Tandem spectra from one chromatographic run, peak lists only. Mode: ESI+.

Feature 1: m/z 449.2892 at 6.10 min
m/z: 173.042, 199.095, 223.970, 228.144, 252.900, 256.831, 288.874, 331.211, 350.073, 408.978, 410.161, 446.268, 449.287
norm. int.: 15, 12, 13, 9, 9, 4, 15, 11, 9, 15, 4, 8, 100

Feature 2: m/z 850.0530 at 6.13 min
m/z: 239.050, 248.909, 259.946, 299.919, 313.074, 431.941, 543.959, 577.232, 656.952, 779.277, 807.879, 807.975, 808.006, 850.057
norm. int.: 13, 17, 12, 14, 17, 20, 17, 12, 14, 12, 13, 100, 100, 46

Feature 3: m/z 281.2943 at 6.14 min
m/z: 124.963, 126.132, 164.928, 194.804, 253.116, 275.138
norm. int.: 32, 80, 63, 53, 100, 95

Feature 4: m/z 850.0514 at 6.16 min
m/z: 244.127, 245.931, 256.975, 414.948, 431.943, 512.655, 526.315, 543.959, 635.966, 807.887, 808.003, 809.014, 847.961, 850.055
norm. int.: 14, 16, 20, 15, 15, 19, 19, 20, 16, 17, 100, 18, 14, 83

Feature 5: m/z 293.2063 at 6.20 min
m/z: 145.073, 172.916, 179.107, 194.984, 249.199, 251.170, 293.208
norm. int.: 22, 18, 14, 16, 19, 15, 100

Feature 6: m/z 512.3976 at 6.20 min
m/z: 102.092, 126.057, 162.050, 229.102, 245.109, 255.187, 255.237, 256.241, 312.284, 313.293, 372.833, 427.260, 480.233, 512.395
norm. int.: 9, 9, 10, 10, 9, 12, 31, 12, 77, 18, 9, 9, 10, 100

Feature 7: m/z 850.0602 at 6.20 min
m/z: 200.037, 227.943, 245.931, 258.976, 289.142, 388.987, 543.919, 564.938, 582.755, 675.986, 679.015, 808.004, 809.008, 848.477
norm. int.: 12, 14, 17, 13, 12, 12, 11, 10, 12, 11, 11, 100, 11, 11

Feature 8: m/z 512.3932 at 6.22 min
m/z: 117.090, 129.055, 220.906, 229.156, 233.121, 234.120, 235.031, 245.113, 255.234, 272.237, 280.959, 299.177, 312.278, 486.181
norm. int.: 31, 38, 39, 36, 24, 28, 34, 77, 70, 25, 25, 28, 100, 28

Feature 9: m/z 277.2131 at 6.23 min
m/z: 83.022, 157.110, 218.076, 218.873, 233.127, 277.213
norm. int.: 12, 10, 10, 8, 9, 100

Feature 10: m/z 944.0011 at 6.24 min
m/z: 277.078, 296.840, 333.050, 411.045, 434.920, 473.757, 491.016, 493.032, 552.901, 689.900, 708.801, 754.137, 815.020, 943.999
norm. int.: 30, 14, 20, 17, 15, 17, 20, 15, 18, 16, 17, 20, 17, 100

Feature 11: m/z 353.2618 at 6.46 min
m/z: 142.946, 225.202, 234.046, 239.230, 293.191, 293.216, 294.224, 309.290, 310.777, 331.299, 351.173
norm. int.: 71, 63, 59, 88, 89, 100, 32, 27, 21, 59, 63

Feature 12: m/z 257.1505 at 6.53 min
m/z: 103.067, 167.049, 179.168, 197.129, 233.191
norm. int.: 100, 72, 62, 65, 62

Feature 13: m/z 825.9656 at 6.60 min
m/z: 245.886, 248.887, 263.891, 265.891, 339.882, 344.156, 354.903, 363.934, 469.343, 484.869, 648.786, 672.732, 822.002, 825.971
norm. int.: 27, 17, 24, 30, 21, 18, 21, 17, 17, 20, 27, 23, 27, 100

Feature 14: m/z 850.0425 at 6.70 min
m/z: 175.992, 319.908, 341.311, 359.957, 471.868, 492.217, 501.976, 509.218, 541.921, 557.286, 563.956, 675.984, 757.470, 807.998
norm. int.: 15, 14, 21, 19, 15, 14, 20, 14, 16, 18, 29, 33, 19, 100

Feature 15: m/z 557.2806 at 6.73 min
m/z: 198.896, 198.936, 198.978, 199.974, 249.997, 266.125, 302.152, 331.221, 332.144, 360.196, 432.823, 465.238, 535.251, 557.283
norm. int.: 5, 6, 18, 5, 6, 4, 6, 6, 7, 10, 4, 30, 5, 100

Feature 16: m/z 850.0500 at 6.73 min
m/z: 175.987, 176.138, 230.111, 267.013, 431.927, 439.969, 563.862, 563.893, 655.970, 676.980, 697.740, 808.000, 809.018, 850.046
norm. int.: 9, 11, 11, 9, 11, 12, 10, 15, 22, 15, 11, 100, 37, 48

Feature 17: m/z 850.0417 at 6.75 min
m/z: 142.946, 228.908, 344.849, 357.953, 387.204, 423.233, 445.270, 451.959, 544.966, 583.998, 632.984, 675.973, 807.999, 809.017
norm. int.: 14, 11, 12, 11, 12, 9, 10, 12, 13, 13, 9, 18, 100, 11

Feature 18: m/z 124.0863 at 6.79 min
m/z: 95.086, 124.089
norm. int.: 15, 100

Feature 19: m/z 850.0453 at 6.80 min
m/z: 236.959, 257.954, 343.218, 453.789, 454.928, 459.988, 523.957, 644.001, 675.980, 789.983, 797.199, 808.011, 808.999, 810.003
norm. int.: 16, 12, 16, 15, 13, 10, 18, 13, 13, 12, 13, 100, 15, 11

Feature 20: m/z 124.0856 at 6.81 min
m/z: 116.971, 124.087
norm. int.: 10, 100

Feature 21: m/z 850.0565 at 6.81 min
m/z: 227.106, 245.924, 245.959, 247.941, 286.009, 330.164, 331.191, 543.922, 554.016, 670.372, 808.006, 808.959, 810.026, 850.045
norm. int.: 21, 19, 20, 17, 19, 24, 18, 21, 19, 17, 100, 21, 18, 44

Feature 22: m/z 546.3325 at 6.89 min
m/z: 134.087, 228.248, 231.036, 263.047, 319.060, 319.107, 320.118, 375.170, 376.146, 431.246, 487.299, 488.243, 488.295, 509.275
norm. int.: 8, 10, 8, 19, 15, 22, 10, 91, 18, 26, 100, 8, 26, 9

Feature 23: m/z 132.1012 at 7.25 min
m/z: 87.087, 115.088, 116.064, 132.100
norm. int.: 10, 18, 18, 100

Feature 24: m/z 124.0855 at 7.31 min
m/z: 105.954, 124.087
norm. int.: 10, 100

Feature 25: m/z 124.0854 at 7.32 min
m/z: 123.084, 123.104, 124.033, 124.086
norm. int.: 12, 14, 16, 100

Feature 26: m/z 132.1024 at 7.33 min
m/z: 86.074, 86.089, 121.962, 132.104
norm. int.: 17, 29, 11, 100

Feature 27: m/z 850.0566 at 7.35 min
m/z: 227.942, 254.970, 272.871, 277.886, 328.967, 353.260, 436.948, 533.128, 583.907, 629.019, 675.926, 807.900, 808.000, 809.021
norm. int.: 9, 23, 10, 9, 14, 10, 10, 10, 10, 11, 9, 12, 100, 9

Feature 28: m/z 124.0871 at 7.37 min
m/z: 106.075, 124.085
norm. int.: 6, 100

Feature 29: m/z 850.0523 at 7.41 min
m/z: 228.917, 230.937, 234.923, 277.961, 299.916, 301.155, 320.913, 360.931, 471.964, 675.975, 676.023, 715.841, 808.006, 808.994
norm. int.: 19, 14, 20, 22, 15, 20, 15, 15, 14, 36, 17, 19, 100, 28

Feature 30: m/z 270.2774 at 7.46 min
m/z: 119.084, 270.278
norm. int.: 12, 100

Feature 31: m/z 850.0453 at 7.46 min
m/z: 248.950, 258.149, 299.925, 357.948, 359.950, 451.929, 451.968, 500.986, 552.002, 635.950, 807.850, 807.998, 808.985, 850.049
norm. int.: 13, 16, 21, 11, 13, 12, 19, 19, 11, 12, 10, 100, 28, 33

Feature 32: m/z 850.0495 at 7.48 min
m/z: 175.988, 232.926, 296.061, 318.938, 359.948, 431.950, 449.978, 478.975, 614.057, 638.964, 675.963, 807.921, 808.005, 809.017
norm. int.: 17, 19, 20, 16, 18, 21, 14, 18, 17, 16, 22, 20, 100, 28

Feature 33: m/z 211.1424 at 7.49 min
m/z: 95.080, 211.144
norm. int.: 2, 100

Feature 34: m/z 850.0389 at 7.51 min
m/z: 235.978, 292.983, 319.931, 340.901, 523.955, 583.969, 635.957, 675.964, 676.951, 703.264, 807.999, 808.070, 809.021, 850.035
norm. int.: 17, 21, 32, 16, 16, 25, 17, 32, 26, 17, 100, 18, 40, 37

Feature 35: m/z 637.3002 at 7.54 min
m/z: 189.163, 227.045, 305.814, 337.027, 339.017, 355.028, 367.279, 393.087, 525.154, 581.129, 581.242, 581.605, 582.244, 637.308
norm. int.: 9, 11, 6, 23, 7, 7, 9, 28, 10, 7, 16, 6, 6, 100

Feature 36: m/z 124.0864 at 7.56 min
m/z: 123.094, 123.967, 124.013, 124.038, 124.087
norm. int.: 31, 6, 15, 14, 100

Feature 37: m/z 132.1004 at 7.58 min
m/z: 86.094
norm. int.: 100

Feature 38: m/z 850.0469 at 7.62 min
m/z: 186.913, 257.961, 359.948, 370.176, 431.943, 434.681, 481.255, 576.942, 583.953, 675.978, 807.999, 808.995, 809.069, 850.038
norm. int.: 10, 10, 19, 12, 13, 20, 10, 14, 13, 12, 100, 13, 13, 79

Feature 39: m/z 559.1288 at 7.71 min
m/z: 224.062, 225.038, 225.071, 239.904, 244.932, 268.966, 269.978, 281.181, 299.070, 372.984, 373.095, 374.092, 443.249, 559.133
norm. int.: 23, 12, 15, 12, 23, 14, 16, 12, 21, 12, 18, 15, 12, 100

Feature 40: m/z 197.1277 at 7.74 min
m/z: 125.115, 139.036, 181.100
norm. int.: 62, 100, 99

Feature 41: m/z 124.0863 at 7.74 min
m/z: 123.092, 124.086, 124.133, 124.400
norm. int.: 34, 100, 4, 3

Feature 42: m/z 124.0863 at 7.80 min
m/z: 117.033, 124.086
norm. int.: 3, 100

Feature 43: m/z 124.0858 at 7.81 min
m/z: 123.787, 123.944, 124.086
norm. int.: 10, 7, 100

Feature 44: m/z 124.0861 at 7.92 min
m/z: 123.091, 123.963, 124.044, 124.086
norm. int.: 8, 8, 4, 100

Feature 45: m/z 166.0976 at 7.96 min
m/z: 120.079, 121.073, 124.088
norm. int.: 100, 88, 95

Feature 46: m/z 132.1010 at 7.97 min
m/z: 86.098, 86.990, 121.966, 132.098
norm. int.: 40, 4, 29, 100

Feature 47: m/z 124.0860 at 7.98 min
m/z: 123.092, 124.038, 124.086
norm. int.: 15, 19, 100

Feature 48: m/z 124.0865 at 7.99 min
m/z: 97.086, 124.087
norm. int.: 1, 100

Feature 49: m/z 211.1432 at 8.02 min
m/z: 183.141, 211.146
norm. int.: 8, 100

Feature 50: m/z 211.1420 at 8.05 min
m/z: 83.020, 211.145
norm. int.: 14, 100

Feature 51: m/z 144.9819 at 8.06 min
m/z: 121.966, 122.064, 122.963, 144.979
norm. int.: 70, 3, 10, 100

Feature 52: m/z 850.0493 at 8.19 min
m/z: 184.891, 254.079, 256.967, 265.933, 292.962, 309.973, 348.972, 359.955, 452.944, 643.164, 675.967, 807.871, 808.004, 850.038
norm. int.: 21, 28, 33, 20, 19, 20, 21, 20, 20, 25, 19, 20, 100, 52

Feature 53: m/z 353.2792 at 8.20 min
m/z: 115.079, 196.860, 222.972, 231.184, 261.121, 331.301, 332.302, 349.326, 351.207
norm. int.: 81, 57, 54, 22, 87, 100, 67, 94, 70

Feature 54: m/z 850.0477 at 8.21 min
m/z: 228.910, 248.925, 320.919, 411.940, 471.957, 563.973, 564.967, 635.993, 655.980, 675.971, 808.004, 809.018, 810.009, 850.054
norm. int.: 4, 3, 4, 4, 5, 4, 4, 4, 4, 7, 100, 13, 3, 33

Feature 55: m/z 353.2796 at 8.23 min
m/z: 181.101, 219.109, 230.132, 259.107, 331.313, 349.241, 351.130, 351.203, 351.354
norm. int.: 48, 100, 87, 63, 58, 47, 66, 69, 48

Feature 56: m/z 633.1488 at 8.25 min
m/z: 117.089, 175.134, 177.098, 191.036, 299.044, 299.074, 305.141, 355.072, 357.968, 372.114, 374.082, 630.432, 630.576, 633.142
norm. int.: 20, 16, 14, 15, 15, 14, 14, 15, 14, 19, 15, 18, 15, 100

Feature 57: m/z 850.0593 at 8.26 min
m/z: 227.922, 319.926, 342.769, 361.846, 387.256, 389.994, 458.098, 501.008, 583.988, 655.950, 807.800, 808.010, 808.994, 817.317
norm. int.: 12, 10, 11, 11, 15, 13, 11, 16, 14, 14, 13, 100, 22, 13

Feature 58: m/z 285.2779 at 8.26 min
m/z: 89.061, 99.078, 109.099, 205.195, 224.209, 227.875, 229.132, 258.871, 266.253, 279.903, 283.261
norm. int.: 99, 83, 25, 52, 71, 72, 64, 67, 58, 94, 100

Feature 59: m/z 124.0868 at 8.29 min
m/z: 123.078, 124.042, 124.086
norm. int.: 11, 6, 100

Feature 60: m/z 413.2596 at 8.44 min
m/z: 109.101, 114.046, 169.048, 190.906, 209.770, 246.863, 267.268, 301.135, 341.320, 349.198, 411.338
norm. int.: 100, 12, 23, 27, 6, 6, 19, 12, 27, 9, 24

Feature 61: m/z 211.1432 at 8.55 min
m/z: 114.088, 167.152, 169.071, 192.030, 211.147
norm. int.: 10, 10, 10, 5, 100

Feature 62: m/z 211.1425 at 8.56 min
m/z: 101.056, 153.060, 156.152, 193.076, 195.096
norm. int.: 32, 67, 100, 32, 77

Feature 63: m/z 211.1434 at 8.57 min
m/z: 167.165, 169.788, 183.151, 211.139
norm. int.: 19, 8, 17, 100

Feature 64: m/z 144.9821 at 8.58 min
m/z: 103.927, 121.941, 121.967, 122.968, 123.966, 131.966, 134.964, 144.981
norm. int.: 5, 12, 100, 6, 10, 10, 7, 76

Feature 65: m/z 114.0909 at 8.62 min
m/z: 113.100, 114.032, 114.089
norm. int.: 21, 13, 100

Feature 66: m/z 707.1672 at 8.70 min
m/z: 176.137, 225.056, 266.957, 288.019, 291.218, 297.084, 299.064, 360.016, 371.120, 372.077, 373.111, 446.134, 447.101, 707.170
norm. int.: 11, 24, 10, 10, 13, 17, 19, 12, 15, 13, 17, 10, 24, 100

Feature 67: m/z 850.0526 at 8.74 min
m/z: 180.133, 247.115, 247.931, 319.932, 355.072, 361.935, 576.621, 635.951, 642.978, 806.430, 808.003, 809.020, 846.571, 850.054
norm. int.: 18, 14, 15, 13, 18, 13, 13, 15, 14, 14, 100, 26, 15, 41

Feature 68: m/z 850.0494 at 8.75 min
m/z: 230.901, 240.934, 304.932, 339.926, 371.105, 404.955, 431.953, 675.985, 681.002, 696.007, 808.006, 808.640, 808.996, 813.464
norm. int.: 10, 10, 9, 13, 9, 9, 14, 12, 14, 13, 100, 9, 10, 13

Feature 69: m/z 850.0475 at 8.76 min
m/z: 175.989, 190.908, 208.969, 234.117, 281.052, 289.070, 329.943, 340.913, 514.046, 543.972, 666.549, 675.969, 807.976, 809.000
norm. int.: 13, 14, 14, 14, 15, 15, 16, 16, 16, 14, 13, 16, 100, 28

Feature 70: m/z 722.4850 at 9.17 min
m/z: 251.058, 383.141, 439.203, 495.248, 495.266, 496.281, 551.327, 552.336, 607.391, 608.385, 663.456, 664.455, 665.456, 685.434
norm. int.: 11, 27, 28, 35, 36, 12, 39, 18, 38, 16, 100, 48, 10, 29

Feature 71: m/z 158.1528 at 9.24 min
m/z: 135.983, 158.153
norm. int.: 8, 100

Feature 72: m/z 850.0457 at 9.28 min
m/z: 185.068, 216.949, 223.056, 236.957, 341.897, 360.935, 391.946, 431.934, 465.423, 523.943, 563.975, 808.010, 809.011, 850.039
norm. int.: 7, 10, 9, 9, 9, 8, 10, 8, 9, 8, 8, 100, 22, 35

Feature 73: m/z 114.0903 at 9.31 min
m/z: 84.059, 114.090
norm. int.: 13, 100

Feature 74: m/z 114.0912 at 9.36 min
m/z: 114.069, 114.091
norm. int.: 29, 100

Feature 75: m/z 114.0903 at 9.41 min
m/z: 114.031, 114.069, 114.092
norm. int.: 13, 19, 100

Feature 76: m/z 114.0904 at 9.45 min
m/z: 114.033, 114.089
norm. int.: 14, 100

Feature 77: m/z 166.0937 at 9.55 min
m/z: 84.040, 166.096
norm. int.: 13, 100

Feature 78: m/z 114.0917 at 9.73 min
m/z: 101.508, 114.089
norm. int.: 22, 100

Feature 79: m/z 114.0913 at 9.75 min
m/z: 97.099, 114.091
norm. int.: 12, 100

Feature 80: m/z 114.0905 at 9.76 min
m/z: 113.105, 114.042, 114.059, 114.090
norm. int.: 6, 11, 9, 100

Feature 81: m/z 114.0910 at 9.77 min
m/z: 97.065, 114.090
norm. int.: 2, 100

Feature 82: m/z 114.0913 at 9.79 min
m/z: 114.024, 114.059, 114.091, 114.184
norm. int.: 5, 18, 100, 4

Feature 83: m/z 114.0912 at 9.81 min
m/z: 114.072, 114.092
norm. int.: 20, 100

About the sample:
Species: Staphylococcus epidermidis
MS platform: maXis
Medium: Tryptic Soy Broth
Material: bacterial culture supernatant extract
Setting: healthy human skin isolate
Extract: methanol
Project: Staphylococcus healthy skin isolates
